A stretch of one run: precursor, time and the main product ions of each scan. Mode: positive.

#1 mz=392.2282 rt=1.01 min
375.1154|999,374.1846|488,
357.1952|333,157.0232|209,
99.0953|186,115.1192|165,
113.0655|165,329.1224|128,
110.9899|126,332.3147|108,
149.0174|100,125.1441|98,
169.1372|82,341.3039|79,
101.0564|79,123.0396|78,
171.1732|72,127.0519|70,
315.1936|62,384.2679|61,
155.0717|61,95.1056|60,
137.0889|59,138.9027|58,
262.2207|58,227.0910|55,
109.0969|52,152.9998|50

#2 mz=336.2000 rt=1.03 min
318.1977|999,319.2017|469,
115.0794|125,301.1364|119,
276.2110|113,123.0929|96,
111.1334|71,285.1341|71,
300.1683|67,308.2483|67,
164.1446|61,222.1246|59,
113.1291|59,278.2188|47,
290.3192|42,269.3138|37,
291.1294|37,282.2469|35,
159.1091|35,125.1408|33,
243.2034|31,186.0984|30

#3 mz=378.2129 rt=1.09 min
361.2099|999,360.2977|641,
99.0180|566,115.1547|406,
97.1166|397,157.0302|361,
343.2199|328,141.0583|309,
113.0447|288,111.0830|266,
248.0842|265,101.1251|189,
123.1245|164,159.2056|134,
318.1666|133,142.1685|122,
109.1207|119,315.2963|101,
290.2018|100,155.0451|94,
311.3584|91,139.1414|90,
369.2161|85,171.0806|79,
231.2133|77,359.4370|76,
137.0582|71,127.1493|70

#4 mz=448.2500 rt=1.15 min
431.2350|999,430.4467|302,
318.2168|288,413.1879|280,
169.0608|226,157.1186|172,
115.0412|139,99.0169|137,
97.1268|129,123.1149|123,
113.1240|115,371.2359|93,
187.1064|91,109.0071|88,
141.1265|87,381.2492|85,
111.0951|78,429.4229|77,
204.0985|75,125.1187|68,
101.1287|68,385.1875|62,
137.0760|60,243.0663|59,
388.1849|57,167.1156|55,
127.0915|51,143.0803|49

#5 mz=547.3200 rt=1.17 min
529.4366|999,530.3042|649,
528.7418|520,417.2620|337,
487.3671|310,489.3640|299,
512.2617|239,538.8408|210,
449.0079|168,359.1437|146,
459.2079|142,503.4433|116,
511.2177|113,443.0670|104,
471.4361|102,303.2508|98,
403.3225|92,123.0984|89,
427.2369|85,345.3268|84,
387.2605|81,270.9008|75,
445.3770|71,435.1607|71,
415.2711|70,373.2693|67,
453.3245|67,431.2894|67

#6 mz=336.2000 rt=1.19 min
318.2786|999,319.1968|427,
248.2444|124,278.2307|123,
97.1084|94,290.3203|88,
301.2873|87,222.1304|87,
123.1552|74,292.2790|73,
115.1268|72,159.0679|64,
99.0631|64,300.2841|55,
276.2487|52,131.1249|49,
206.1611|48,173.2009|47,
273.1569|43,179.1437|43,
272.2028|43,178.2222|41,
294.2166|40,157.1586|39,
113.1214|39,169.1069|37,
264.1455|37,282.7966|37

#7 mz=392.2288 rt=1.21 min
375.1725|999,374.1771|532,
357.0701|407,99.0306|276,
156.9710|246,113.0874|186,
97.1262|177,115.0908|140,
111.1405|104,329.1710|98,
123.1531|96,149.0271|85,
341.1541|85,280.2533|64,
334.2159|63,332.1671|63,
169.0973|63,125.0373|61,
262.1526|61,127.1522|56,
347.1803|56,333.2422|53,
131.0305|52,139.1363|49,
150.1417|44,301.1169|44,
109.0969|39,171.1224|38

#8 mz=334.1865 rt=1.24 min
317.1294|999,316.2018|378,
299.2231|295,101.1364|282,
157.0678|248,169.1760|223,
97.1222|186,171.1818|174,
109.0770|173,99.0055|165,
113.0927|150,115.1033|143,
167.0464|134,149.0665|124,
123.1454|120,141.1559|97,
215.1152|97,257.1801|85,
187.1362|80,155.1803|79,
298.1524|78,204.1516|73,
111.1297|72,271.1591|66,
228.9969|60,153.0964|59,
243.2445|59,183.2276|53

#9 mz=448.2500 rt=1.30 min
431.2319|999,413.3340|357,
430.1426|319,318.1867|285,
169.0697|212,115.0540|135,
371.3354|133,123.0724|118,
113.0941|117,101.1259|110,
157.0894|107,97.0936|101,
111.0842|89,109.0957|82,
381.3690|82,204.1740|80,
141.1814|78,301.2159|56,
155.1730|54,139.1236|48,
397.3784|47,127.1067|47,
401.3525|47,403.3327|45,
187.1245|45,165.1282|45,
243.1712|43,433.3687|42

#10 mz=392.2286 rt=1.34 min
375.1900|999,374.2787|452,
357.2927|327,99.0431|232,
113.1512|219,157.1770|207,
97.0957|159,329.3244|121,
356.3997|112,332.2924|109,
123.1080|108,169.1337|103,
111.0438|99,115.1080|96,
341.1616|81,127.1510|77,
167.0029|76,153.1009|70,
101.0937|66,280.2067|64,
262.2332|59,141.0780|58,
373.3434|58,125.1113|57,
149.0340|57,95.1278|56,
243.2198|54,131.1261|54

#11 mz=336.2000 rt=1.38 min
318.2043|999,319.1275|733,
278.1253|262,276.2354|205,
301.1949|202,123.0618|169,
130.9877|96,222.2330|85,
115.1358|83,248.2755|74,
290.2266|73,273.1463|71,
111.1475|71,181.2309|70,
300.3343|68,308.2251|65,
234.2375|62,233.2791|61,
206.0594|61,236.1005|54,
285.2123|53,157.1266|51,
292.1693|50,137.1624|50,
169.1672|50,150.1003|48,
168.1805|45,279.0034|44

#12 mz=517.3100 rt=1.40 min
499.2937|999,500.2551|756,
387.1692|323,457.2251|245,
459.2011|239,255.1625|180,
482.3494|167,311.1623|159,
440.3560|155,429.2494|137,
313.1935|136,441.2905|121,
385.2280|118,419.1465|113,
508.7533|112,443.3061|110,
359.3275|95,413.2744|91,
343.3164|90,397.2832|85,
327.2275|83,371.3517|79,
137.0913|76,295.1768|75,
331.3504|74,329.2060|72,
349.2525|72,271.1741|71

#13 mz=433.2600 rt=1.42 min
433.2596|999,416.2266|904,
415.2571|692,345.1905|150,
373.2847|122,398.2159|117,
397.2490|91,375.2453|86,
389.2870|80,313.0879|73,
320.9359|68,319.1311|61,
275.2234|58,382.1730|52,
424.8050|49,387.3170|48,
303.1556|46,356.3440|46,
113.1236|44,123.1317|40,
99.1142|38,189.2104|38,
329.2565|37,335.1157|37,
126.1546|36,371.2522|36,
391.3040|34,289.1136|34

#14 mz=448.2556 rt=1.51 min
431.3459|999,413.2923|404,
318.2316|347,169.0453|329,
430.4633|289,123.0602|151,
99.0577|150,115.1467|135,
157.1422|130,371.2206|109,
187.1194|105,109.0688|98,
101.0583|91,113.0637|89,
111.0927|88,141.1122|76,
204.1630|71,429.5114|65,
229.0837|64,385.3721|60,
381.2120|60,125.0472|59,
388.2550|52,143.1388|52,
139.0739|51,155.0451|50,
183.1618|50,165.1670|48

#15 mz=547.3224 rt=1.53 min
547.3215|999,529.4039|614,
530.2642|517,417.3222|256,
528.5425|247,487.2954|219,
512.3856|144,459.3046|122,
489.3406|112,503.3711|111,
511.5313|97,449.0455|89,
343.2365|72,473.0424|72,
470.3264|71,373.2050|71,
471.3401|70,357.2090|69,
433.2509|61,488.4643|60,
359.1884|59,501.4626|59,
299.0442|53,485.3393|52,
327.2230|49,255.1194|48,
415.3449|47,295.2826|47

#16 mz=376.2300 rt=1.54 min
359.1837|999,157.0356|465,
341.1860|399,99.0386|303,
358.3808|192,97.0586|115,
113.0699|97,299.1550|93,
169.1809|86,111.1100|57,
141.1611|57,115.1436|51,
171.1908|49,109.1361|47,
139.0980|46,301.1648|43,
101.1009|42,316.2211|39,
125.1201|35,313.1984|34,
215.1416|32,340.1630|31,
317.1986|30

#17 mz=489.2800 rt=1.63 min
471.2672|999,480.7851|971,
472.2497|886,454.4196|221,
391.0711|184,401.2388|168,
359.2738|164,453.4296|151,
429.2058|141,445.2667|133,
431.2325|119,369.2340|116,
357.2097|112,443.3991|103,
327.2149|88,412.1653|87,
283.2475|84,297.2104|79,
197.0995|76,181.1339|74,
265.2147|70,415.2413|69,
341.0636|68,478.0123|67,
271.1830|64,345.0926|62,
253.2816|61,411.3824|60

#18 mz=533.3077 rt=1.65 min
524.8417|999,515.3317|655,
516.3718|596,403.2407|321,
473.2722|278,498.3669|239,
475.2847|197,435.1930|179,
514.6908|163,521.7549|153,
488.8800|150,527.6718|146,
497.3512|131,522.4113|128,
445.1846|109,474.0230|92,
456.1809|91,433.4575|88,
359.1826|87,487.2515|87,
343.2754|86,415.4040|85,
305.1306|82,347.2935|81,
255.0309|80,419.2809|78,
360.3518|77,457.2748|74

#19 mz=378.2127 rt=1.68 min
361.2447|999,360.2576|892,
99.0376|772,157.1114|626,
115.1084|530,113.1092|496,
248.2422|357,123.0461|313,
141.1406|292,111.1321|286,
95.1275|248,318.2002|215,
343.2766|182,139.1579|161,
195.2303|110,301.1521|100,
137.0404|99,315.2560|98,
131.1452|97,332.2607|94,
336.3492|93,203.2119|90,
359.2499|90,170.9947|89,
169.1852|89,181.1737|87,
153.1524|87,295.3097|86

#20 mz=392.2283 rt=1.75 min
375.1625|999,374.2148|482,
357.0501|361,157.0704|254,
99.0669|237,113.0221|236,
97.0316|161,115.1018|132,
101.0547|115,332.1868|107,
123.1258|93,280.2357|88,
341.2242|86,262.1413|86,
95.0972|80,111.0815|74,
149.0559|72,373.2961|70,
315.1783|69,329.2753|65,
169.0994|64,141.0583|57,
127.1404|56,167.0255|56,
139.0861|52,153.1385|48,
384.3174|47,121.0321|44

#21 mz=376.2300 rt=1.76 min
359.2053|999,157.1032|611,
341.1692|428,99.0454|353,
376.2292|283,358.3987|220,
299.1409|100,113.0571|83,
97.1042|81,169.2009|67,
111.1228|58,123.1538|57,
115.0132|51,171.2025|48,
313.0074|47,141.1384|45,
316.3549|44,125.0875|40,
153.1682|40,301.2297|36,
109.1433|35,331.2751|34,
229.1604|33,246.2065|31

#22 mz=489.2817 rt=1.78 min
480.8276|999,471.3321|894,
472.3765|736,454.3590|260,
478.0861|187,401.2243|181,
429.2273|163,359.3520|158,
453.4009|134,415.2497|133,
445.4088|129,481.5172|127,
431.2437|124,369.3329|109,
413.2722|100,427.3086|99,
329.2174|93,470.6696|90,
375.1942|89,315.0956|84,
357.3235|72,327.2993|71,
267.1152|71,393.3074|70,
391.0719|70,211.1768|68,
459.1321|65,283.1985|64

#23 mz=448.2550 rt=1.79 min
431.2396|999,430.4270|331,
318.2323|325,413.2046|319,
169.1154|257,371.3297|145,
97.0706|142,99.0637|134,
115.0374|123,157.0924|115,
113.1122|114,109.0517|112,
123.1105|112,204.1704|94,
187.1695|90,127.1238|81,
227.0973|73,385.2609|70,
141.0923|70,111.0421|69,
301.1315|69,381.2441|67,
137.0757|63,388.1905|63,
125.0918|63,183.0860|57,
397.3936|54,403.3483|48

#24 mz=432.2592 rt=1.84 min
416.2490|999,415.3138|627,
373.3079|158,398.2472|121,
375.2466|100,387.3722|90,
389.2999|84,303.2555|82,
345.2323|76,322.9304|71,
321.0152|66,113.0967|65,
313.2100|63,397.2676|62,
319.2301|51,414.3636|45,
355.2453|44,123.0759|43,
227.0686|41,275.2546|41,
333.1811|39,356.1982|39,
382.3371|38,371.3521|36,
111.1169|35,157.1423|35,
293.2031|33,335.0036|32

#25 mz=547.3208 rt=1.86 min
529.4039|999,530.2608|954,
528.7298|467,487.2426|421,
512.2737|419,417.3898|405,
489.1762|296,459.3022|271,
503.0813|268,538.9529|230,
449.2608|223,416.7424|208,
511.5491|203,401.0853|141,
387.1468|137,303.1998|136,
470.2745|132,347.2458|124,
485.3378|123,389.2459|117,
265.1228|116,473.3737|113,
123.0550|113,359.2819|110,
363.2892|105,252.9967|104,
415.2265|104,471.2346|103

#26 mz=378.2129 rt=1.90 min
361.1665|999,360.2736|613,
99.0925|568,157.1429|408,
115.0888|319,248.2317|315,
113.0656|268,141.0795|254,
123.1523|238,155.1674|152,
318.1887|131,159.1405|131,
343.2132|129,101.1349|128,
231.2117|127,342.0463|121,
197.2050|100,332.1599|99,
320.1973|92,363.2620|85,
287.1375|82,125.0973|81,
131.0413|73,280.0197|71,
171.1885|66,257.1314|65,
179.1200|64,127.1696|63

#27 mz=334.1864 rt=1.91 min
317.1253|999,97.0932|404,
316.2531|370,101.0325|299,
113.0134|249,169.0969|222,
299.2310|220,171.1478|201,
157.1060|198,274.1256|159,
167.0732|150,109.0488|131,
131.0725|113,215.0753|103,
148.9045|99,257.2065|97,
155.1692|93,204.1773|83,
288.2040|77,187.1516|69,
141.1240|69,139.1463|65,
111.1210|63,271.1905|54,
276.2240|48,243.0805|46,
306.2072|45,95.0141|43

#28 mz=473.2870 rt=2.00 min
455.3299|999,456.2408|957,
438.3362|339,413.3283|307,
343.1387|295,385.1487|239,
283.1049|233,255.1821|229,
375.0039|197,399.1866|180,
269.0418|180,437.3724|175,
341.1819|173,427.3164|173,
415.2562|170,464.6557|148,
311.2046|147,428.2434|143,
429.3075|139,369.2824|125,
414.4468|118,267.0952|118,
211.1910|110,325.2479|97,
454.4639|96,285.1009|96,
353.2692|91,281.1466|89

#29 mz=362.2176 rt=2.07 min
345.1273|999,344.1732|227,
112.9968|134,157.0822|128,
99.0168|117,97.1046|111,
327.2393|107,101.0646|99,
111.0920|76,115.0830|51,
345.7365|49,215.0858|47,
95.0512|47,232.1895|45,
285.1454|44,302.1190|43,
123.0717|42,301.3507|39,
181.1539|39,139.1051|36,
343.2147|34,316.2440|32,
169.1786|30

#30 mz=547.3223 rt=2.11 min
529.4439|999,530.2853|717,
528.7382|554,417.2593|336,
512.4030|319,487.3917|319,
538.7675|248,459.3322|212,
503.0650|161,489.3070|138,
471.3589|126,501.2774|125,
485.4744|112,289.1765|111,
280.2781|108,254.8854|104,
123.0504|95,511.5165|92,
303.1850|92,427.2150|90,
235.2426|90,419.2981|89,
470.4475|87,449.0198|86,
295.0730|86,473.3517|86,
177.2189|82,357.2784|81

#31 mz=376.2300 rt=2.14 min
359.1626|999,157.0288|475,
341.1700|385,98.9996|359,
330.9810|351,358.3297|222,
97.0782|111,113.0739|87,
169.0458|65,299.0641|58,
316.1393|55,123.0483|53,
287.9760|53,111.0025|47,
141.0860|45,115.1285|43,
313.1845|43,171.1636|41,
109.1452|40,340.2321|38,
125.1235|36,139.0573|34,
325.1846|33,301.1682|32,
215.1923|32,155.1035|32,
271.1602|31

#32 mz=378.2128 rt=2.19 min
378.2083|999,361.2182|654,
369.3377|554,360.3785|530,
99.0817|350,157.0934|346,
113.1204|245,115.0783|237,
101.1063|236,97.0558|211,
111.0942|208,343.2351|189,
248.2482|176,141.1421|175,
333.0732|163,332.1543|118,
159.1696|107,318.0995|106,
290.1068|96,354.9842|90,
273.9211|83,171.1208|70,
221.2065|65,370.2357|59,
109.1208|58,142.1072|56,
137.1058|56,280.0952|55

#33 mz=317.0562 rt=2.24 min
299.1971|999,271.1532|498,
300.2207|418,289.0291|376,
281.1492|134,257.2300|101,
259.2453|74,273.0912|67,
298.2198|56,282.1454|53,
163.1496|49,179.1518|41,
189.2350|40,239.0543|39,
289.9272|39,240.0313|36,
149.1662|32,229.0758|31

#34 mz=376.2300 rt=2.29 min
359.1759|999,341.1995|344,
157.0408|307,99.0264|183,
358.2311|182,299.1903|81,
113.0227|62,97.0632|62,
123.0480|59,169.1271|53,
357.3523|51,313.1953|49,
331.2313|47,111.0659|43,
340.2880|42,139.0348|41,
316.2150|40,141.1021|38,
101.0266|31

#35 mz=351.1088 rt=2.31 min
333.2266|999,293.1451|178,
305.2272|168,315.3242|130,
291.2926|86,181.1891|83,
211.0804|77,289.2426|75,
334.1600|73,193.1534|64,
332.2683|61,319.1693|56,
263.2139|51,137.0315|50,
297.3013|50,237.1707|49,
277.1933|49,323.3139|48,
309.1879|44,163.0769|40,
223.2176|38,251.1198|37,
235.1730|36,247.1726|36,
207.1978|36,273.2614|36,
161.1395|36,219.1488|31

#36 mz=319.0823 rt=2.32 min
301.1755|999,302.2021|846,
283.3511|130,277.1082|87,
273.1584|81,291.2605|72,
259.1851|72,191.0819|66,
157.1543|62,158.2084|59,
255.2904|51,241.1636|45,
173.0422|43,223.1999|39,
203.1664|38,243.0861|36,
261.2412|36,155.2043|35,
287.1462|34,177.1171|34,
115.0464|33,137.1164|33,
123.0926|33,181.0567|32,
263.3108|32

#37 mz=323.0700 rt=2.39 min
127.0158|999,197.0579|660,
227.0686|523,245.0790|480,
97.0049|207,273.0296|165,
167.0473|115,149.0367|76,
179.0473|69,101.0598|41,
291.0406|35

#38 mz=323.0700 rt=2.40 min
245.0503|999,291.0239|738,
305.1128|507,227.0589|271,
197.0578|221,273.0316|167

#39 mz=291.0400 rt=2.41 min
259.0297|999,213.0735|813,
273.1255|231,165.0446|165,
127.0727|67,274.1659|59

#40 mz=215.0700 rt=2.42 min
119.0444|999,101.0555|226,
83.0702|177,97.0150|117,
165.0455|115,71.0869|68,
197.0499|58

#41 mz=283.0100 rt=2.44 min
177.1055|999,133.0683|910,
265.1624|757,89.0578|515,
195.1420|194,239.1555|153,
237.1004|134,221.0662|108,
123.0950|105,247.1680|82,
225.0145|79,223.1877|75,
264.3256|55,241.1339|55,
255.2546|45,169.1942|37,
137.1035|34,229.1949|34

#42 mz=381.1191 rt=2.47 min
363.2846|999,323.0429|438,
321.1696|206,345.2845|168,
335.2701|132,293.2517|124,
193.1042|99,281.1890|97,
267.1507|88,349.2538|77,
362.3378|73,209.1335|70,
250.9963|67,195.1636|58,
123.0597|56,151.1836|53,
137.0184|52,237.1982|51,
221.1589|51,223.0929|50,
364.1180|48,169.1411|46,
319.2764|45,337.2217|44,
249.1407|37,207.1382|37,
125.1118|36,179.1438|34

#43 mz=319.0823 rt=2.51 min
99.0438|999,287.1240|878,
182.9689|770,157.9724|697,
123.0820|663,90.9560|652,
165.8470|639

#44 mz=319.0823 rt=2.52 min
301.1404|999,302.1741|903,
273.2594|316,259.1600|283,
157.1119|252,261.1078|194,
123.1066|187,287.2044|185,
277.1788|151,158.1586|142,
199.0853|124,275.3007|124,
99.0791|123,203.1576|122,
169.0731|113,283.2572|112,
191.2018|101,257.1823|93,
241.2142|92,161.1020|78,
101.0834|77,227.1656|72,
231.2754|67,205.2141|64,
223.2087|59,137.1211|57,
215.1201|51,125.0429|49

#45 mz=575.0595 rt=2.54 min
315.0270|999,282.9864|990,
557.3205|63,515.0781|58

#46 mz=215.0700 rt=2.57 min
119.0888|999,101.0707|236,
83.0980|170,165.0440|117,
97.0264|89,197.1370|64,
183.0749|37

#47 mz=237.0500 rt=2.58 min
219.1692|999,204.9959|346,
179.1524|215,177.2059|173,
191.1074|141,123.1492|120,
201.1704|65,119.0668|63,
195.0689|56,193.2055|52,
218.2237|49,104.1051|47,
209.2251|44,175.1945|43,
149.1023|42,137.0697|41,
181.1683|35,173.1504|32,
121.1061|32,125.1284|30

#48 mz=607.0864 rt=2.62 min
315.0320|999,525.0789|329,
547.2703|133,589.3979|121,
443.0903|112,477.2760|73,
493.2629|70,524.4307|46,
549.3374|46,519.3791|46,
590.4150|44,363.2206|40,
539.0412|34,379.3058|31,
562.8920|30,507.3474|30,
533.3751|30

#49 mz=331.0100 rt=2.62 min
331.0117|999,104.9922|53,
262.9816|31,249.1087|23,
298.9854|20,173.0191|19,
248.9666|15,249.0034|15,
132.9876|12,249.0738|11,
273.1071|10,253.1188|10,
98.9844|10,235.1089|8,
271.0914|8,181.0645|7,
217.0836|6,271.1306|6,
151.0511|6,161.0175|6,
147.0030|5,128.9537|5

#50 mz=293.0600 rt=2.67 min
128.9538|999,215.0685|337,
197.0580|300,97.0050|196,
243.0188|100,119.0705|78,
233.1156|69,167.0472|68,
205.1568|43,149.0366|43,
101.0599|41,179.0685|38,
275.1624|38,235.0947|36

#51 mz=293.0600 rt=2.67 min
261.0041|999,215.0508|838,
275.0631|736,197.1028|434,
128.9141|366,243.0379|155,
233.1097|126,205.1605|92,
211.1265|61,179.1951|53,
235.1870|51,123.1560|49,
231.2290|35

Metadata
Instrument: LTQ Velos ETD
Study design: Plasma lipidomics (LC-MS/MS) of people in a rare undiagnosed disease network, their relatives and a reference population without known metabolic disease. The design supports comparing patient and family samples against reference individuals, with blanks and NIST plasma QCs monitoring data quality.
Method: LC-MS/MS lipidomics positive mode
Run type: pooled QC
Title: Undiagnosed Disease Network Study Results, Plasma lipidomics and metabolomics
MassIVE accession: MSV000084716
